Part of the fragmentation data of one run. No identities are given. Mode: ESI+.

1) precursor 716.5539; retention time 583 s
major, over 10%:
133.085 175.098 177.111 221.137 327.199 503.305
minor, up to 10%:
103.126 131.069 134.087 156.965 182.085 196.057 203.101 215.136 229.153 261.117 273.176 283.173 291.119 294.857 307.075 309.193 328.094 336.186 353.216 358.208 375.161 391.141 415.245 430.079 504.303 517.289 519.242 520.259 656.242 716.557

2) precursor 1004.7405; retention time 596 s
major, over 10%:
157.121 158.127 175.132 215.164 273.201 1004.744
minor, up to 10%:
99.070 115.073 117.090 157.093 216.173 229.098 233.175 360.016 414.144 415.119 587.563

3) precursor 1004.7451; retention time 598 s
major, over 10%:
157.122 158.126 175.129 215.164 233.173 273.204 1004.739
minor, up to 10%:
99.081 100.081 115.074

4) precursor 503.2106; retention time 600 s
major, over 10%:
183.090 184.075 229.096 230.097 501.375
minor, up to 10%:
130.064 185.077 188.069 209.058 211.086 255.147 257.088

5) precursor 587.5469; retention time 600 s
major, over 10%:
133.083 587.550
minor, up to 10%:
116.072 148.055 153.092 155.086 239.134 240.131 245.111 291.148 295.007 340.150 371.223 379.158 438.111 443.244 508.135 585.578

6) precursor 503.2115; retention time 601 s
major, over 10%:
183.092 184.074 185.077 188.070 229.096 501.371
minor, up to 10%:
130.064 159.093 185.103 199.107 209.057 230.100 257.091 328.168

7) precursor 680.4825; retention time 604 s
major, over 10%:
439.206 440.213 495.266 496.267 497.265 551.327 552.327 607.391 608.391 663.443 663.478 664.440
minor, up to 10%:
150.070 167.996 171.012 183.066 229.050 245.126 245.178 263.973 297.154 331.268 342.139 348.974 356.147 383.134 388.138 393.216 396.190 406.192 441.213 553.327 609.401 652.232 666.467 677.266

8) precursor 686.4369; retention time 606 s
major, over 10%:
686.437
minor, up to 10%:
146.075 175.146 177.109 186.071 195.042 229.157 235.099 239.120 245.039 259.075 273.051 288.129 289.061 313.017 321.054 441.219 496.286 499.288 553.357

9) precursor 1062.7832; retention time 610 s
major, over 10%:
99.081 115.074 157.122 159.134 215.162 233.172 331.242
minor, up to 10%:
117.090 158.123 173.116 175.131 216.163 231.158 273.211 274.203 291.216 302.184 367.260 440.239

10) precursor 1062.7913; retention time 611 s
major, over 10%:
115.075 157.122 158.126 175.133 215.161 1062.785
minor, up to 10%:
233.172 273.207 349.256

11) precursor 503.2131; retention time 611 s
major, over 10%:
183.093 184.076 185.079 229.097 230.100
minor, up to 10%:
130.065 146.059 188.071 209.054 211.086 231.103 247.134 257.090 299.127

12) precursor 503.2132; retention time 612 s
major, over 10%:
183.091 184.077 229.097 230.102
minor, up to 10%:
156.079 185.080 188.070 231.111

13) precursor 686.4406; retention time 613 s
major, over 10%:
686.441
minor, up to 10%:
187.108 190.046 211.133 248.033 288.138 355.073 359.034 406.335 427.186 441.093 480.208 498.275 512.195 553.353 554.265

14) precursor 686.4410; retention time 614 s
major, over 10%:
686.440
minor, up to 10%:
131.069 133.085 141.068 147.048 147.076 155.088 217.130 229.152 245.095 277.019 279.089 297.119 355.231 375.334 383.133 435.178 437.177 457.167 665.446

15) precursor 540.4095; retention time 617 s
major, over 10%:
157.121 256.264 281.295 282.279 283.282 299.302 300.310
minor, up to 10%:
99.080 232.064 253.101 257.261 284.290 296.059 297.112 311.291 312.126 403.199 461.273 463.274 486.319 499.266 537.314 537.524

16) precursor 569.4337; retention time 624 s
major, over 10%:
115.076 117.091 157.123 175.136 215.164 233.173 273.204 282.283 283.281 284.301 299.307 311.312
minor, up to 10%:
99.085 102.041 140.075 143.112 159.131 210.054 216.167 234.178 283.137 291.222 295.188 309.232 309.323 327.340 331.256 357.071 371.245 378.229 422.152 454.111 566.312 566.578 567.180 567.305

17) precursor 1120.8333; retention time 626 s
major, over 10%:
115.077 157.121 158.126 215.164 1120.830
minor, up to 10%:
99.079 273.205 291.216 559.520

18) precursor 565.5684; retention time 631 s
major, over 10%:
281.294 282.278 283.277 299.298 309.331 310.307 311.311 327.336
minor, up to 10%:
123.047 132.986 166.049 176.066 194.113 199.084 203.076 214.008 224.077 229.139 264.051 277.140 284.302 286.136 294.139 311.281 312.326 326.056 327.030 356.218 363.101 387.149 409.114 427.244 434.173 521.267 562.510

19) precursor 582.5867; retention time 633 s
major, over 10%:
281.293 282.279 283.286 299.303
minor, up to 10%:
147.080 166.049 173.073 183.155 185.049 195.009 221.105 255.083 269.096 283.138 293.087 300.310 322.076 352.144 365.069 394.171 412.179 438.111 537.525

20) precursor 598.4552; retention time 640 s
major, over 10%:
115.076 117.092 157.123 158.125 175.133 215.165 233.172
minor, up to 10%:
173.124 176.062 176.128 177.138 199.092 203.081 222.117 229.047 251.185 270.972 273.213 282.283 291.214 292.223 296.977 299.310 300.316 305.158 310.324 311.319 313.100 331.255 349.259 360.318 378.194 389.288 394.065 425.138 527.363

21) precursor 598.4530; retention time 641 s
major, over 10%:
99.082 115.074 117.090 157.122 158.121 175.130 215.164 233.171
minor, up to 10%:
150.017 176.136 206.143 216.175 252.183 273.165 282.276 291.207 292.227 299.154 309.234 371.232 407.298 487.309 543.307

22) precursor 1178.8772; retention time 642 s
major, over 10%:
115.076 157.121 215.164 233.170 1178.875
minor, up to 10%:
101.100 158.126 176.140 273.211 279.187 293.966 303.074 327.109 376.191 444.260 482.984 491.243 577.235 690.326

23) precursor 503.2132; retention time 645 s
major, over 10%:
183.092 184.075 185.082 188.070 229.098 230.100 255.149
minor, up to 10%:
95.068 116.078 133.061 133.088 146.055 160.110 172.004 177.047 183.056 199.109 207.038 218.075 231.115 235.155 252.101 257.094 262.148 265.131 310.293 316.161 317.142 344.123 347.178 430.085 437.215 461.163 464.139 466.144 487.184

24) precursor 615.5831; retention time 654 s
major, over 10%:
559.519 615.578
minor, up to 10%:
107.081 111.082 114.056 144.125 168.056 255.079 292.137 324.133 339.163 382.102 434.070 469.174 478.101 560.536 612.300 613.268

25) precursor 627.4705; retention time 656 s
major, over 10%:
99.081 115.075 117.088 157.121 158.125 175.132 215.167 229.155 233.173
minor, up to 10%:
97.065 116.076 159.139 160.031 175.030 183.150 211.147 216.164 225.029 275.109 282.279 289.144 295.182 299.062 303.111 355.067 371.247 429.283 559.512 591.136 625.274

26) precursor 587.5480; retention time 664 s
major, over 10%:
587.548
minor, up to 10%:
171.066 176.063 177.049 210.048 211.147 245.186 267.017 280.128 326.200 371.246 394.119 428.234 448.095 472.164 582.855 585.175

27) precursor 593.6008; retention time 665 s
major, over 10%:
309.332 310.311 311.314 327.341 328.349
minor, up to 10%:
132.989 173.071 176.063 178.066 196.963 226.070 248.082 249.087 283.162 312.145 313.096 344.232 353.125 379.146 476.136 482.106 523.303 535.069

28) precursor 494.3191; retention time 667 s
major, over 10%:
253.042 271.054 309.105 310.106 365.167 366.171 421.232
minor, up to 10%:
147.114 310.072 327.119 328.122 383.180

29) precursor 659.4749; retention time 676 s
major, over 10%:
115.077 117.092 157.121 175.128 215.162 233.171
minor, up to 10%:
95.090 99.079 132.984 173.121 177.027 178.995 216.169 217.097 224.171 249.086 261.128 273.203 299.146 302.115 325.140 326.935 331.248 353.234 376.320 402.194 413.137 425.112 448.084 469.306 490.059 493.013 530.190 543.322 622.430 657.311

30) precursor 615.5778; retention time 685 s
major, over 10%:
615.579
minor, up to 10%:
140.068 172.006 250.068 291.115 295.018 324.143 332.105 437.191 441.337 500.120 530.197 541.222 559.516

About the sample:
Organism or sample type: Staphylococcus aureus
MS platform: maXis
Preparation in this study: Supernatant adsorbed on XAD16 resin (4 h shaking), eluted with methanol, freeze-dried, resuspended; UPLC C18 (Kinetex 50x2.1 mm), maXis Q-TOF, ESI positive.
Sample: material: culture supernatant XAD16 extract; medium: BHI liquid medium; method: C18 reversed phase, ESI positive, maXis Q-TOF; setting: anaerobic culture; treatment: monoculture; strain: JE2
Study: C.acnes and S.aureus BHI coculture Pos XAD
